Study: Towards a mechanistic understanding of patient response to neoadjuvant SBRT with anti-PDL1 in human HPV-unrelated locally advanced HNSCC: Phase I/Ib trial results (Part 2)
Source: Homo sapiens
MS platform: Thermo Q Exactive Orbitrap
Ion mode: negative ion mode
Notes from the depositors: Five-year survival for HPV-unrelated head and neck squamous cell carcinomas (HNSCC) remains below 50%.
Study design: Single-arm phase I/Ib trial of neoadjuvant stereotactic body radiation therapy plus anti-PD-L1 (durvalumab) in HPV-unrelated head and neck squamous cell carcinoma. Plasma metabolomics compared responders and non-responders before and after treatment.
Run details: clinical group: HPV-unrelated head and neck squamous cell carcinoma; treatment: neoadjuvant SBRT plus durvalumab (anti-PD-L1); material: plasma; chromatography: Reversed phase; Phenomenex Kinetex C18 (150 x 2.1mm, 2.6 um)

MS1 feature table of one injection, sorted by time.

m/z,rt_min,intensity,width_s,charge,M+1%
115.005,1.76,3.0e4,9,-,-
473.106,1.76,2.9e4,2,-,-
160.953,1.76,2.6e4,3,-,-
166.923,1.76,2.5e4,4,-,-
99.007,1.76,2.3e4,23,-,-
155.107,1.76,2.3e4,4,-,-
146.937,1.76,2.1e4,2,-,-
90.932,1.76,2.0e4,4,-,-
281.139,1.76,1.8e4,3,-,-
231.123,1.77,1.8e5,2,-,-
567.317,1.77,1.3e5,3,1,38
217.017,1.77,1.2e5,2,-,-
172.993,1.77,1.0e5,4,-,-
328.162,1.77,1.0e5,2,-,-
495.026,1.77,9.0e4,1,-,-
234.975,1.77,6.7e4,4,-,-
235.973,1.77,5.7e4,4,-,-
451.146,1.77,5.5e4,3,-,-
283.155,1.77,5.5e4,3,-,-
199.090,1.77,4.7e4,2,-,-
244.985,1.77,4.6e4,2,-,-
177.967,1.77,4.6e4,17,-,-
193.926,1.77,4.6e4,4,-,-
627.375,1.77,4.4e4,2,-,-
511.291,1.77,4.3e4,2,-,-
221.957,1.77,4.3e4,3,-,-
269.139,1.77,3.8e4,5,-,-
160.938,1.77,3.7e4,4,-,-
231.160,1.77,3.0e4,4,-,-
239.128,1.77,2.7e4,7,-,-
411.186,1.77,2.7e4,3,-,-
241.057,1.77,2.5e4,2,-,-
236.971,1.77,2.5e4,6,-,-
313.166,1.77,2.2e4,5,-,-
99.044,1.77,2.1e4,19,-,-
208.939,1.77,2.0e4,2,-,-
141.054,1.77,1.9e4,3,-,-
139.075,1.77,1.8e4,3,-,-
218.959,1.77,1.7e4,2,-,-
162.933,1.77,1.6e4,5,-,-
194.923,1.77,1.4e4,2,-,-
464.301,1.78,1.1e5,2,1,29
413.200,1.78,9.7e4,2,-,-
294.619,1.78,7.2e4,2,2,44
465.249,1.78,5.4e4,2,-,-
195.065,1.78,3.8e4,4,-,-
511.218,1.78,3.3e4,2,-,-
469.226,1.78,3.3e4,2,-,-
273.076,1.78,2.5e4,1,-,-
209.085,1.78,2.5e4,4,-,-
341.124,1.78,1.9e4,2,-,-
448.307,1.78,1.7e5,2,-,-
483.061,1.78,1.2e5,2,-,-
109.028,1.78,9.4e4,2,-,-
497.275,1.78,9.3e4,1,-,-
337.039,1.78,8.6e4,2,-,-
485.058,1.78,7.5e4,2,-,-
213.023,1.78,6.3e4,3,-,-
179.070,1.78,4.4e4,3,-,-
321.147,1.78,2.9e4,2,-,-
237.077,1.78,2.5e4,2,-,-
127.112,1.78,1.8e4,3,-,-
223.101,1.78,1.7e4,4,-,-
248.080,1.79,1.6e5,2,2,24
141.091,1.79,9.1e4,2,-,-
363.060,1.79,5.5e4,4,-,-
300.043,1.79,5.2e4,5,-,-
301.041,1.79,3.5e4,5,-,-
471.242,1.80,7.7e4,2,1,24
235.117,1.80,2.7e4,2,-,-
342.000,1.80,2.3e4,5,-,-
168.102,1.80,2.2e4,3,-,-
371.190,1.80,1.7e4,2,-,-
159.938,1.80,1.2e4,6,-,-
215.071,1.81,1.4e5,2,-,-
498.090,1.81,1.2e5,1,-,-
482.077,1.81,7.7e4,2,-,-
347.171,1.81,6.7e4,2,-,-
446.291,1.81,3.1e4,3,-,-
170.073,1.81,1.8e4,2,-,-
397.205,1.81,1.7e5,2,1,23
498.290,1.81,1.3e5,2,1,32
169.065,1.81,4.9e4,2,-,-
211.097,1.81,4.2e4,3,-,-
297.134,1.81,2.0e4,2,-,-
591.348,1.81,1.8e4,6,-,-
359.171,1.81,1.3e4,2,-,-
165.091,1.82,1.1e5,2,-,-
115.919,1.82,7.6e4,7,-,-
144.922,1.82,4.6e4,5,-,-
377.022,1.82,3.6e4,5,-,-
237.113,1.82,2.9e4,2,-,-
197.118,1.82,2.6e4,12,-,-
183.138,1.82,2.5e4,3,-,-
104.952,1.82,2.0e4,9,-,-
295.155,1.82,2.0e4,2,-,-
339.003,1.82,2.0e4,4,-,-
99.924,1.82,1.9e4,7,-,-
297.170,1.82,1.5e4,7,-,-
363.942,1.82,1.4e4,3,-,-
